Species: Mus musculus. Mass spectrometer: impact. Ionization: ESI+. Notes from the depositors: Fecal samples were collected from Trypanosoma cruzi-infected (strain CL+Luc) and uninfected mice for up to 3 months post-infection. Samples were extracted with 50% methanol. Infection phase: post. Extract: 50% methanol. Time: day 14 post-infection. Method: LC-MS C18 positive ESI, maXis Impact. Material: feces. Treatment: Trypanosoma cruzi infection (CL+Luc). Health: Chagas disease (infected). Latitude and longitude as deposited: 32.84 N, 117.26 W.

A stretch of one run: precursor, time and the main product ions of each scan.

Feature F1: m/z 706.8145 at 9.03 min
strong (>30%): 623.399 233.176 177.115 175.136 157.126 144.081 133.090 117.095 115.080 99.084 89.064 87.049
medium (5-30%): 681.439 669.401 649.112 625.375 551.345 437.237 435.257 393.212 349.186 166.094

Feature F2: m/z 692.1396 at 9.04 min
strong (>30%): 563.379 505.332 447.295 389.251 233.178 177.116 175.137 157.127 133.090 117.095 115.080
medium (5-30%): 689.114 679.459 653.410 639.392 637.417 621.422 609.382 108.090 99.084 89.064 87.049

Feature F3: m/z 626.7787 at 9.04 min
strong (>30%): 356.073 355.072 299.063 285.012 223.067
medium (5-30%): 625.074 624.739 505.338 447.295 429.090 389.253 372.105 371.103 359.030 357.070 297.085 281.054 267.001 225.047 224.067 175.137 117.095

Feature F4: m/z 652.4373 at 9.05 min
strong (>30%): 650.738 650.415 650.084 649.748 649.415 630.413 630.083 505.337 447.295 389.251 331.213 313.204 177.116 175.136 133.089 117.094 115.080 103.044 99.085 87.049
medium (5-30%): 477.306 233.180

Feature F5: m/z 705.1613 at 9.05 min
strong (>30%): 703.460 233.181 177.116 175.138 157.126 144.080 133.090 117.095 99.086 87.049
medium (5-30%): 703.118 701.752 648.768 507.316 505.333 447.287 405.248 389.247 166.095 151.089 115.080 89.064

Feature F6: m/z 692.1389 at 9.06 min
strong (>30%): 623.405 563.378 505.334 449.275 447.293 389.250 233.178 177.117 175.137 157.126 133.090 117.095 115.080 99.085 89.065 87.048
medium (5-30%): 689.111 681.439 621.416 609.384 507.314 166.094

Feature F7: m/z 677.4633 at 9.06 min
strong (>30%): 674.442 674.111 623.399 609.383 447.289 403.250 389.248 233.178 177.116 175.136 157.127 133.089 117.094 115.079 89.064 87.048
medium (5-30%): 579.366 505.330 433.241 363.204 349.184 103.043

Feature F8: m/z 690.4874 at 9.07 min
strong (>30%): 687.420 233.179 177.117 175.136 157.127 133.090 117.095 115.080 99.085
medium (5-30%): 688.782 688.441 688.107 653.410 621.420 579.371 563.375 505.329 447.291 389.252 377.218 89.065 87.048

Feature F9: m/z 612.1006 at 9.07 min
strong (>30%): 610.396 610.061 581.351 563.375 523.308 505.332 447.293 418.256 389.251 355.075 349.185 331.213 233.177 175.136 133.091 117.095 87.049
medium (5-30%): 448.299 313.199 157.127 99.084 89.063

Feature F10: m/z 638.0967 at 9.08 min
strong (>30%): 636.153 635.411 635.155 635.086 634.736 447.296 389.251 175.138 133.090 117.094 115.079 103.042 87.049
medium (5-30%): 617.407 616.078 615.415 563.367 505.335 491.282 233.180 157.126 99.085

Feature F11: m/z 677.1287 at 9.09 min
strong (>30%): 674.445 674.103 505.335 447.289 233.179 177.115 175.136 157.124 144.080 133.089 117.095 115.080 99.085 89.065 87.049
medium (5-30%): 674.771 653.418 535.345 507.318 463.286 421.241 389.251

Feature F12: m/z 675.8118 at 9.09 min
strong (>30%): 674.103 177.116 175.137 133.090 117.095 115.080 99.085 89.064 87.049
medium (5-30%): 667.422 637.410 609.382 563.369 535.345 477.309 463.289 447.295 391.230 389.248 233.178 157.125 144.083
